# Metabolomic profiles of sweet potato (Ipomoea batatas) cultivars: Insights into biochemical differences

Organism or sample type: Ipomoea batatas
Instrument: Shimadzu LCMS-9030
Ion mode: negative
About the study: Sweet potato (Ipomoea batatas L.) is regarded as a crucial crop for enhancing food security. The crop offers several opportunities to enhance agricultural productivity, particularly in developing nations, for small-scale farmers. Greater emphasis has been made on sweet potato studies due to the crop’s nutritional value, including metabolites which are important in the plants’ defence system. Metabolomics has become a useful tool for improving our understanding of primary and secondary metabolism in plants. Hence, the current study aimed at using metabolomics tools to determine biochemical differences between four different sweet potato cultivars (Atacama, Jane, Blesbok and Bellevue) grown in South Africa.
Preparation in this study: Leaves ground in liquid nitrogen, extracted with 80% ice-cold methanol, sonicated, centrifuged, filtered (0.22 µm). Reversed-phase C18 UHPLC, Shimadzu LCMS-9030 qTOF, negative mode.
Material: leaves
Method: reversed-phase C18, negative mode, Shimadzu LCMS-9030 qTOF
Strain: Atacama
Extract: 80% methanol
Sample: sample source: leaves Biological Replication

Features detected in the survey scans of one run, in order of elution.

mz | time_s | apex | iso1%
596.9800 | 404 | 1.2e3 | -
596.9203 | 404 | 1.2e3 | -
595.9910 | 404 | 1.0e3 | -
463.2475 | 404 | 1.8e3 | -
596.0240 | 404 | 1.5e3 | -
595.8417 | 404 | 1.3e3 | -
580.0357 | 404 | 1.3e3 | -
580.1705 | 404 | 3.0e3 | -
809.3291 | 404 | 1.7e3 | -
580.0603 | 404 | 1.4e3 | -
627.2780 | 404 | 1.2e3 | -
629.2282 | 404 | 1.0e3 | -
579.0913 | 404 | 2.8e3 | -
731.2658 | 404 | 2.5e3 | -
596.2190 | 404 | 1.8e3 | -
597.0050 | 404 | 1.7e3 | -
716.2588 | 404 | 1.5e3 | -
951.4921 | 404 | 1.0e3 | -
751.3532 | 404 | 2.3e3 | -
595.8588 | 404 | 1.4e3 | -
580.2302 | 404 | 1.3e3 | -
459.2316 | 404 | 1.3e3 | -
580.4459 | 404 | 1.2e3 | 73
596.1430 | 405 | 2.1e3 | -
596.7763 | 405 | 1.3e3 | -
580.0782 | 405 | 1.1e3 | -
767.3698 | 405 | 2.1e3 | -
695.2147 | 405 | 1.9e3 | 49
580.1982 | 405 | 1.9e3 | -
735.3588 | 405 | 1.1e3 | -
597.1751 | 405 | 1.0e3 | -
595.7189 | 405 | 1.7e3 | -
595.7685 | 405 | 1.5e3 | -
579.9036 | 405 | 1.0e3 | -
653.2492 | 405 | 2.1e3 | -
441.2538 | 405 | 1.8e3 | -
595.7486 | 405 | 1.4e3 | -
580.9532 | 405 | 1.2e3 | -
869.3757 | 405 | 1.2e3 | -
596.8337 | 406 | 1.4e3 | 36
581.4101 | 406 | 1.2e3 | -
678.2069 | 406 | 1.0e3 | -
595.9460 | 406 | 1.5e3 | -
596.8045 | 406 | 1.2e3 | -
655.2461 | 406 | 1.1e3 | -
407.2212 | 406 | 2.6e3 | 29
637.2448 | 406 | 2.1e3 | -
596.0905 | 406 | 1.5e3 | -
595.6738 | 406 | 1.2e3 | -
799.2533 | 406 | 9.8e2 | -
597.0670 | 406 | 1.5e3 | -
785.3288 | 406 | 1.1e3 | 49
579.4600 | 407 | 1.4e3 | -
595.9139 | 407 | 1.3e3 | -
580.0463 | 407 | 1.0e3 | -
699.2477 | 407 | 2.5e3 | -
694.2085 | 407 | 1.5e3 | -
597.4934 | 407 | 1.0e3 | -
567.2863 | 407 | 2.7e3 | -
580.0040 | 407 | 1.2e3 | -
595.8344 | 407 | 1.1e3 | -
580.8076 | 407 | 1.1e3 | -
597.1406 | 407 | 1.3e3 | -
579.9818 | 407 | 1.2e3 | -
596.0805 | 407 | 1.0e3 | -
715.2549 | 408 | 3.9e3 | -
580.1892 | 408 | 3.4e3 | -
279.1666 | 408 | 1.4e3 | -
581.0721 | 408 | 1.4e3 | -
596.4509 | 408 | 1.3e3 | -
596.0500 | 408 | 1.3e3 | -
679.2121 | 408 | 1.0e3 | -
683.2538 | 408 | 1.5e3 | -
700.2512 | 408 | 1.1e3 | -
783.2430 | 408 | 1.1e3 | -
580.8651 | 408 | 1.8e3 | -
580.1109 | 408 | 1.6e3 | 55
595.1849 | 409 | 3.9e3 | -
421.2277 | 409 | 3.8e3 | 26
576.3318 | 409 | 2.3e3 | -
604.2112 | 409 | 9.8e2 | -
595.1219 | 409 | 1.9e3 | -
596.9205 | 409 | 1.1e3 | -
580.1502 | 409 | 2.5e3 | -
395.2213 | 409 | 2.3e3 | -
596.2385 | 409 | 1.7e3 | -
598.2467 | 409 | 1.4e3 | -
597.2405 | 409 | 1.2e3 | -
485.2777 | 409 | 1.2e3 | -
640.1881 | 409 | 1.1e3 | -
615.2481 | 409 | 2.7e3 | 38
614.2407 | 409 | 2.0e3 | -
516.3267 | 409 | 1.7e3 | 28
749.3958 | 409 | 1.7e3 | -
580.0848 | 409 | 1.0e3 | -
439.2476 | 409 | 3.7e3 | 29
611.3212 | 409 | 3.1e3 | 35
578.3203 | 409 | 1.9e3 | -
604.2217 | 410 | 1.1e3 | -
279.2332 | 410 | 2.5e3 | -
612.2533 | 410 | 1.4e3 | -
534.2380 | 410 | 1.3e3 | -
596.1458 | 410 | 1.1e3 | -
596.0045 | 410 | 9.9e2 | -
595.8796 | 410 | 1.4e3 | -
595.9660 | 410 | 1.2e3 | -
596.1298 | 410 | 1.0e3 | -
545.2701 | 411 | 1.8e3 | -
596.8738 | 411 | 1.2e3 | -
348.2545 | 411 | 1.0e3 | -
580.1321 | 411 | 2.5e3 | -
506.3136 | 411 | 1.7e3 | -
963.5705 | 411 | 1.5e3 | -
578.2052 | 411 | 1.1e3 | -
554.2729 | 411 | 1.1e3 | -
408.2765 | 411 | 9.8e2 | -
479.2882 | 411 | 1.4e3 | -
450.2694 | 411 | 1.3e3 | -
575.1966 | 411 | 1.2e3 | -
976.5504 | 411 | 1.1e3 | -
581.2108 | 412 | 3.5e3 | 30
503.1957 | 412 | 2.4e3 | -
593.1682 | 412 | 1.1e3 | -
595.1782 | 412 | 3.5e3 | -
445.6211 | 412 | 1.9e3 | -
446.7217 | 412 | 3.0e3 | -
959.5508 | 412 | 2.9e3 | 43
877.4660 | 412 | 1.3e3 | 58
447.5437 | 412 | 2.2e3 | 23
447.6935 | 412 | 1.6e3 | -
447.1734 | 412 | 1.6e3 | 44
482.7504 | 412 | 1.2e3 | -
549.2018 | 412 | 1.1e3 | -
944.5064 | 413 | 3.5e3 | 50
446.1266 | 413 | 1.8e3 | -
447.2041 | 413 | 1.6e3 | -
446.8951 | 413 | 1.3e3 | -
481.7425 | 413 | 1.2e3 | -
481.8914 | 413 | 1.2e3 | -
448.5126 | 413 | 1.1e3 | -
482.8572 | 413 | 1.1e3 | 81
482.8879 | 413 | 1.0e3 | -
570.1022 | 413 | 3.2e3 | -
579.1498 | 413 | 1.8e3 | -
447.6699 | 413 | 1.6e3 | 42
980.5296 | 413 | 1.4e3 | -
981.4488 | 413 | 1.3e3 | 44
447.4978 | 413 | 1.2e3 | -
448.1146 | 413 | 1.2e3 | -
446.0229 | 413 | 3.8e3 | -
446.6270 | 413 | 2.5e3 | -
446.1465 | 413 | 2.2e3 | -
446.8037 | 413 | 2.2e3 | -
975.5467 | 413 | 2.0e3 | -
580.1775 | 413 | 1.8e3 | -
446.5471 | 413 | 1.7e3 | -
447.1460 | 413 | 1.7e3 | -
447.1229 | 413 | 1.2e3 | -
476.1782 | 413 | 1.2e3 | -
576.2039 | 413 | 4.0e3 | 52
445.9984 | 413 | 3.9e3 | 66
586.1648 | 413 | 3.8e3 | -
446.1989 | 413 | 3.8e3 | 67
446.0982 | 413 | 3.3e3 | 89
445.9245 | 413 | 2.7e3 | 80
565.1941 | 413 | 2.4e3 | -
923.5270 | 413 | 2.3e3 | 34
609.0794 | 413 | 1.7e3 | -
482.8025 | 413 | 1.4e3 | -
448.0466 | 413 | 1.2e3 | -
446.9717 | 413 | 1.2e3 | -
544.1650 | 413 | 1.1e3 | -
445.8799 | 414 | 4.1e3 | -
958.5460 | 414 | 3.3e3 | -
446.7740 | 414 | 2.6e3 | -
278.2211 | 414 | 2.3e3 | -
572.1005 | 414 | 2.1e3 | -
447.0358 | 414 | 1.9e3 | -
482.7233 | 414 | 1.7e3 | -
595.3693 | 414 | 1.2e3 | -
447.8812 | 414 | 1.1e3 | 69
445.5762 | 414 | 3.8e3 | -
445.9012 | 414 | 3.2e3 | -
527.2194 | 414 | 2.1e3 | -
446.5218 | 414 | 2.0e3 | 48
447.0692 | 414 | 1.8e3 | -
482.8281 | 414 | 1.1e3 | 58
445.9477 | 414 | 3.5e3 | -
446.1732 | 414 | 3.2e3 | -
951.5482 | 414 | 3.1e3 | -
446.6475 | 414 | 2.8e3 | -
980.3730 | 414 | 1.4e3 | 64
443.4287 | 414 | 1.4e3 | -
448.0815 | 414 | 1.1e3 | -
482.3840 | 414 | 1.0e3 | -
447.8426 | 414 | 9.8e2 | -
445.8534 | 414 | 3.3e3 | -
446.6724 | 414 | 3.0e3 | -
445.6038 | 414 | 2.6e3 | -
446.9438 | 414 | 1.2e3 | -
